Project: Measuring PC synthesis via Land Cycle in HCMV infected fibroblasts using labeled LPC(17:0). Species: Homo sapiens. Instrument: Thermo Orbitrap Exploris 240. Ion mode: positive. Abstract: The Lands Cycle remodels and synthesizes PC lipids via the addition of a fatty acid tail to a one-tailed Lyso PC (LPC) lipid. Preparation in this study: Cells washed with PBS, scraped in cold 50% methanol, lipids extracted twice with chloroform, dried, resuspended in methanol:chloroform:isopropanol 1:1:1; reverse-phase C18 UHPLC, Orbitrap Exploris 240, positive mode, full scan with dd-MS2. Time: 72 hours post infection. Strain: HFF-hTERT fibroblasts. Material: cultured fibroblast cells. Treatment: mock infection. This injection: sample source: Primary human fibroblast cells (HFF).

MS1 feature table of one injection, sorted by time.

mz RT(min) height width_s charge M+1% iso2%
323.095 1.93 6.4e4 9 - - -
603.314 1.93 6.2e4 3 - - -
255.159 1.93 6.0e4 11 - - -
330.264 1.93 5.2e4 10 - - -
361.080 1.94 1.5e5 23 - - -
287.149 1.94 9.0e4 14 - - -
388.270 1.94 7.9e4 11 - - -
442.337 1.94 7.4e4 20 - - -
452.299 1.94 6.0e4 13 - - -
331.249 1.94 5.2e4 6 - - -
369.152 1.95 4.4e5 11 1 16 -
311.147 1.95 6.4e4 30 - - -
268.227 1.95 5.7e4 17 - - -
341.196 1.96 2.4e5 11 1 23 -
295.190 1.96 1.0e5 9 - - -
818.360 1.96 8.0e4 23 - - -
453.073 1.96 5.4e4 13 - - -
414.285 1.97 2.3e5 9 1 20 -
439.285 1.97 9.1e4 9 - - -
382.257 1.97 5.3e4 16 - - -
419.240 1.98 5.0e5 22 1 24 -
285.133 1.98 1.4e5 11 - - -
454.316 1.98 5.2e4 6 - - -
267.123 1.99 3.1e5 10 1 19 -
440.281 1.99 2.8e5 9 1 27 -
600.553 1.99 5.5e4 5 - - -
331.113 2.00 3.9e5 26 - - -
558.421 2.00 2.8e5 30 1 32 -
304.300 2.00 2.4e5 19 - - -
397.259 2.00 1.4e5 9 - - -
323.185 2.00 9.7e4 13 - - -
213.076 2.00 6.3e4 13 - - -
223.130 2.00 5.7e4 13 - - -
310.760 2.01 5.8e4 9 - - -
308.762 2.02 6.2e4 10 - - -
542.594 2.02 5.3e4 6 - - -
498.379 2.03 5.8e4 11 - - -
338.267 2.07 4.6e5 18 1 23 -
466.314 2.07 2.4e5 11 1 32 -
445.237 2.07 1.5e5 14 - - -
426.321 2.07 1.2e5 16 - - -
375.096 2.07 9.6e4 13 - - -
410.288 2.07 6.0e4 11 - - -
298.274 2.12 4.1e5 39 1 25 -
316.285 2.12 7.7e4 14 - - -
616.463 2.16 3.5e5 31 - - -
441.013 2.16 7.2e4 13 - - -
295.227 2.16 6.1e4 37 - - -
296.258 2.18 2.5e5 39 - - -
265.156 2.18 1.1e5 30 - - -
617.467 2.19 1.6e5 28 - - -
312.253 2.19 8.8e4 37 - - -
211.197 2.19 6.4e4 17 - - -
490.314 2.19 6.0e4 13 - - -
208.206 2.20 4.1e5 32 - - -
393.083 2.20 6.7e4 19 - - -
337.196 2.20 6.7e4 7 - - -
480.330 2.21 9.0e4 11 - - -
223.206 2.21 8.7e4 39 - - -
251.189 2.21 5.4e4 6 - - -
485.395 2.21 5.4e4 13 - - -
371.101 2.23 1.3e5 40 - - -
314.269 2.23 1.0e5 35 1 26 -
484.363 2.24 5.1e4 32 - - -
336.251 2.25 2.1e5 36 1 21 -
468.332 2.25 1.6e5 33 1 36 -
302.305 2.25 5.2e4 24 - - -
221.190 2.26 6.6e4 16 - - -
443.010 2.27 6.1e4 10 - - -
297.262 2.27 5.3e4 34 - - -
573.291 2.33 2.9e5 42 - - -
440.337 2.33 7.1e4 20 - - -
595.164 2.33 6.0e4 28 - - -
461.071 2.33 5.6e4 19 - - -
209.209 2.36 6.4e4 32 - - -
367.238 2.39 3.8e5 19 - - -
294.243 2.39 1.2e5 41 - - -
594.161 2.40 1.3e5 27 - - -
456.332 2.40 1.2e5 33 1 36 -
478.315 2.40 7.2e4 49 - - -
454.353 2.42 9.7e4 11 - - -
322.180 2.42 5.9e4 17 - - -
232.928 2.46 5.7e4 56 - - -
214.918 2.48 1.1e5 70 - - -
617.254 2.48 5.8e4 24 - - -
274.094 2.50 1.5e5 34 - - -
368.241 2.50 9.7e4 21 - - -
516.244 2.50 6.2e4 13 - - -
590.317 2.51 2.9e5 43 1 33 12
595.273 2.51 1.4e5 50 - - -
574.294 2.51 9.5e4 43 - - -
484.254 2.52 1.7e5 24 - - -
282.905 2.52 1.1e5 84 - - -
270.243 2.52 1.0e5 34 - - -
272.107 2.52 8.4e4 27 - - -
342.264 2.52 8.2e4 15 - - -
277.216 2.52 5.4e4 45 - - -
674.505 2.53 3.4e5 28 1 38 11
732.547 2.53 1.9e5 28 - - -
252.232 2.53 1.2e5 31 1 23 -
